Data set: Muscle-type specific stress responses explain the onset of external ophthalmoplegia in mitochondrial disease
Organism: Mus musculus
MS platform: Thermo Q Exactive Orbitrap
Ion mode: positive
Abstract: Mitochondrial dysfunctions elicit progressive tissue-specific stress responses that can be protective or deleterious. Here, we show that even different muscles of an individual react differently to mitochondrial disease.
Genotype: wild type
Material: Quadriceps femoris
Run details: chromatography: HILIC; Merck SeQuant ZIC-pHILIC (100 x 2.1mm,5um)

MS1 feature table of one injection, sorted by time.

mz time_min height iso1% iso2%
210.134 2.37 4.0e5 - -
350.181 2.37 3.6e5 - -
355.136 2.37 3.3e5 - -
274.274 2.39 2.5e6 16 -
305.157 2.39 1.9e6 - -
221.170 2.39 1.8e6 21 -
153.102 2.39 1.4e6 - -
190.144 2.39 1.4e6 - -
182.081 2.39 1.2e6 - -
184.133 2.39 9.3e5 - -
160.097 2.39 7.1e5 - -
196.133 2.39 7.1e5 - -
321.148 2.39 7.0e5 - -
343.129 2.39 7.0e5 - -
191.085 2.39 6.8e5 - -
122.096 2.39 5.4e5 - -
308.170 2.39 5.3e5 - -
176.107 2.39 5.2e5 - -
129.127 2.39 4.8e5 - -
58.065 2.39 4.6e5 - -
162.091 2.39 4.3e5 - -
260.149 2.39 4.2e5 - -
155.082 2.39 3.5e5 - -
136.076 2.39 3.1e5 - -
157.122 2.39 2.9e5 - -
294.191 2.39 2.8e5 - -
152.107 2.41 2.4e6 - -
209.138 2.41 1.8e6 - -
111.117 2.41 1.6e6 - -
158.118 2.41 1.4e6 - -
176.092 2.41 1.4e6 - -
180.102 2.41 1.3e6 - -
194.118 2.41 9.1e5 - -
179.128 2.41 7.6e5 - -
130.123 2.41 6.4e5 - -
361.196 2.41 6.2e5 - -
278.233 2.41 5.7e5 - -
313.126 2.41 5.6e5 - -
197.081 2.41 5.3e5 - -
179.070 2.41 5.0e5 - -
248.222 2.41 5.0e5 - -
211.144 2.41 4.1e5 - -
185.129 2.41 4.1e5 - -
158.096 2.41 4.0e5 - -
298.114 2.41 3.8e5 - -
384.274 2.41 3.1e5 - -
137.133 2.41 2.9e5 - -
117.102 2.41 1.7e5 - -
183.102 2.43 1.7e6 - -
167.107 2.43 1.7e6 - -
225.110 2.43 1.4e6 - -
204.196 2.43 1.3e6 - -
182.118 2.43 1.2e6 - -
312.202 2.43 1.1e6 - -
223.094 2.43 1.0e6 - -
238.144 2.43 9.7e5 - -
141.091 2.43 9.7e5 - -
165.091 2.43 9.6e5 - -
186.185 2.43 7.7e5 - -
186.113 2.43 6.9e5 - -
284.206 2.43 6.7e5 - -
159.102 2.43 6.7e5 - -
198.149 2.43 6.4e5 - -
199.108 2.43 6.1e5 - -
237.123 2.43 6.0e5 - -
168.138 2.43 5.8e5 - -
154.123 2.43 5.6e5 - -
141.066 2.43 4.9e5 - -
296.170 2.43 4.7e5 - -
95.086 2.43 4.6e5 - -
241.105 2.43 4.6e5 - -
200.128 2.43 4.6e5 - -
137.096 2.43 4.3e5 - -
193.156 2.43 4.2e5 - -
177.102 2.43 4.2e5 - -
248.141 2.43 3.6e5 - -
416.212 2.43 3.5e5 - -
280.139 2.43 3.4e5 - -
228.123 2.43 3.4e5 - -
225.073 2.43 3.4e5 - -
352.196 2.43 3.1e5 - -
107.070 2.43 3.0e5 - -
84.064 2.43 2.9e5 - -
307.175 2.43 2.7e5 - -
155.118 2.43 2.5e5 - -
254.138 2.43 2.2e5 - -
168.066 2.43 1.8e5 - -
270.155 2.45 2.6e6 - -
187.097 2.45 2.4e6 - -
215.139 2.45 2.2e6 - -
166.086 2.45 1.9e6 - -
170.118 2.45 1.9e6 - -
188.128 2.45 1.8e6 - -
253.128 2.45 1.6e6 - -
144.066 2.45 1.6e6 - -
169.086 2.45 1.5e6 - -
402.213 2.45 1.5e6 - -
133.086 2.45 1.4e6 - -
319.136 2.45 1.4e6 - -
177.112 2.45 1.2e6 - -
209.078 2.45 1.2e6 - -
174.113 2.45 1.2e6 - -
116.071 2.45 1.1e6 - -
332.243 2.45 1.1e6 - -
156.102 2.45 1.1e6 - -
89.060 2.45 1.1e6 - -
275.111 2.45 1.1e6 - -
288.217 2.45 1.1e6 - -
139.087 2.45 1.1e6 - -
297.155 2.45 1.1e6 - -
203.139 2.45 9.3e5 - -
88.076 2.45 8.6e5 - -
182.048 2.45 7.8e5 - -
208.097 2.45 7.3e5 - -
279.138 2.45 7.2e5 - -
168.102 2.45 6.6e5 - -
143.107 2.45 6.6e5 - -
144.102 2.45 6.3e5 - -
299.110 2.45 6.2e5 - -
286.176 2.45 6.2e5 - -
291.145 2.45 5.7e5 - -
185.092 2.45 5.7e5 - -
236.033 2.45 5.6e5 - -
127.075 2.45 5.5e5 - -
174.058 2.45 5.5e5 - -
288.133 2.45 5.5e5 - -
238.107 2.45 5.4e5 - -
178.107 2.45 5.3e5 - -
183.113 2.45 4.9e5 - -
316.187 2.45 4.8e5 - -
160.133 2.45 4.8e5 - -
194.081 2.45 4.8e5 - -
201.123 2.45 4.7e5 - -
190.053 2.45 4.6e5 - -
286.111 2.45 4.6e5 - -
238.165 2.45 4.5e5 - -
178.086 2.45 4.3e5 - -
155.070 2.45 4.1e5 - -
198.113 2.45 4.0e5 - -
148.076 2.45 4.0e5 - -
211.096 2.45 4.0e5 - -
206.175 2.45 3.5e5 - -
186.058 2.45 3.4e5 - -
341.180 2.45 3.4e5 - -
143.070 2.45 3.3e5 - -
81.070 2.45 3.3e5 - -
442.042 2.45 3.3e5 - -
170.081 2.45 3.3e5 - -
283.152 2.45 3.0e5 - -
220.154 2.45 3.0e5 - -
125.096 2.45 2.9e5 - -
184.097 2.45 2.8e5 - -
154.086 2.45 2.6e5 - -
120.081 2.45 2.6e5 - -
126.091 2.45 2.2e5 - -
227.175 2.47 2.4e6 - -
190.107 2.47 2.0e6 - -
157.083 2.47 1.6e6 - -
401.114 2.47 8.0e5 - -
304.212 2.47 7.1e5 - -
152.071 2.47 6.5e5 - -
214.051 2.47 6.0e5 - -
378.071 2.47 5.7e5 - -
208.064 2.47 5.3e5 - -
152.128 2.47 4.8e5 - -
150.058 2.47 4.8e5 - -
149.074 2.47 4.3e5 - -
169.097 2.47 4.1e5 - -
172.097 2.47 4.0e5 - -
226.128 2.47 3.7e5 - -
269.161 2.47 3.6e5 - -
189.123 2.47 3.5e5 - -
180.066 2.47 3.5e5 - -
145.086 2.47 2.7e5 - -
111.081 2.47 2.2e5 - -
209.102 2.49 1.0e6 - -
74.096 2.51 2.7e6 - -
231.084 2.51 5.6e5 - -
128.948 2.51 2.7e5 - -
276.127 2.51 2.2e5 - -
234.077 2.53 1.3e6 - -
215.979 2.53 2.6e5 - -
283.140 2.55 1.1e6 - -
214.090 2.55 5.1e5 - -
176.038 2.55 3.0e5 - -
166.053 2.55 2.1e5 - -
224.128 2.56 2.1e6 - -
194.085 2.56 9.4e5 - -
148.043 2.56 5.5e5 - -
203.223 2.56 4.5e5 - -
116.107 2.56 4.0e5 - -
140.071 2.56 2.4e5 - -
164.071 2.56 1.9e5 - -
160.076 2.56 1.9e5 - -
256.059 2.56 1.8e5 - -
222.095 2.56 1.6e5 - -
142.948 2.56 1.5e5 - -
123.040 2.56 1.4e5 - -
187.108 2.56 1.4e5 - -
213.123 2.56 1.4e5 - -
